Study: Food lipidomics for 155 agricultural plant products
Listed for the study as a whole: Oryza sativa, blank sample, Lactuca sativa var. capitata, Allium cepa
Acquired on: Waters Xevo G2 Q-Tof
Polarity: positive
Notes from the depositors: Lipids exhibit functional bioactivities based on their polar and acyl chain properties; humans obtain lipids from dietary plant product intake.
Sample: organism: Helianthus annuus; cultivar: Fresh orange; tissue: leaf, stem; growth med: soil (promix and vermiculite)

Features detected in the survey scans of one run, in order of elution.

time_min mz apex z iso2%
7.77 994.831 7.7e2 - -
7.77 1052.867 6.3e2 - -
7.79 880.717 1.1e3 1 -
7.79 994.855 8.6e2 - -
7.79 782.561 5.9e2 - -
7.79 118.088 4.2e2 - -
7.79 818.729 3.8e2 - -
7.79 836.594 3.8e2 - -
7.80 845.746 7.9e2 - -
7.80 715.510 7.6e2 1 -
7.80 688.495 7.2e2 - -
7.82 151.077 1.2e3 - -
7.82 772.616 1.2e3 - -
7.82 780.659 1.0e3 - -
7.82 149.022 6.1e2 - -
7.82 177.165 4.5e2 - -
7.82 163.149 4.5e2 - -
7.82 217.197 4.1e2 - -
7.82 392.286 3.4e2 - -
7.84 747.601 7.8e2 - -
7.84 149.133 5.8e2 - -
7.84 768.505 4.7e2 - -
7.84 890.544 4.7e2 2 -
7.84 599.496 4.3e2 - -
7.87 712.493 1.2e3 - -
7.87 1036.871 1.2e3 - -
7.87 794.701 7.5e2 - -
7.87 780.565 4.7e2 - -
7.87 171.150 4.3e2 - -
7.89 806.724 5.4e2 - -
7.89 872.643 5.1e2 - -
7.89 1038.887 4.8e2 - -
7.91 873.571 4.7e2 - -
7.91 1002.859 3.7e2 - -
7.92 884.763 8.4e2 1 -
7.92 927.776 4.4e2 - -
7.92 697.473 4.0e2 - -
7.94 1000.856 1.2e3 - -
7.94 926.793 8.1e2 - -
7.95 409.397 3.7e2 - -
7.95 898.553 3.4e2 - -
7.95 1001.821 3.1e2 - -
7.97 1012.861 1.4e3 1 31
7.97 900.772 1.1e3 - -
7.97 984.832 5.0e2 1 -
7.97 833.743 4.6e2 - -
7.97 710.473 4.4e2 - -
7.97 949.791 4.4e2 1 -
7.97 1028.883 4.2e2 - -
7.97 954.810 3.9e2 - -
7.98 714.515 1.3e3 - -
7.98 925.801 1.3e3 - -
7.98 966.804 1.1e3 1 58
7.98 1013.846 1.0e3 1 -
7.98 1037.876 8.6e2 - -
7.98 766.639 8.4e2 - -
7.98 917.689 8.1e2 1 -
7.98 170.119 6.7e2 - -
7.98 1026.865 6.5e2 - -
7.98 896.521 6.3e2 - -
7.98 832.742 5.1e2 - -
7.98 782.564 5.0e2 - -
7.98 183.150 4.9e2 - -
8.00 794.720 1.3e3 - -
8.00 896.653 7.3e2 - -
8.00 970.815 6.5e2 - -
8.00 689.501 3.2e2 - -
8.01 952.806 8.6e2 - -
8.01 859.744 7.6e2 - -
8.01 967.827 6.8e2 - -
8.01 712.454 5.9e2 - -
8.02 758.564 1.1e3 - -
8.02 149.929 6.8e2 - -
8.02 1026.888 6.6e2 - -
8.02 535.422 4.2e2 - -
8.04 860.771 3.8e2 - -
8.05 715.507 6.7e2 - -
8.05 964.829 6.3e2 - -
8.05 691.514 5.9e2 - -
8.05 1130.308 5.4e2 - -
8.06 809.735 7.7e2 - -
8.06 147.929 5.8e2 - -
8.06 861.758 3.8e2 - -
8.06 410.376 6.5e2 - -
8.06 695.451 6.0e2 - -
8.06 780.554 5.8e2 - -
8.06 129.105 5.3e2 - -
8.06 575.512 4.0e2 - -
8.06 964.789 3.9e2 - -
8.06 895.568 3.1e2 - -
8.07 782.731 1.1e3 - -
8.07 567.584 4.1e2 - -
8.07 713.500 3.5e2 - -
8.07 597.500 3.3e2 - -
8.08 821.714 4.3e2 - -
8.08 658.613 1.1e3 - -
8.08 149.025 8.0e2 - -
8.08 1037.847 5.5e2 - -
8.08 279.158 4.8e2 - -
8.08 823.740 3.3e2 - -
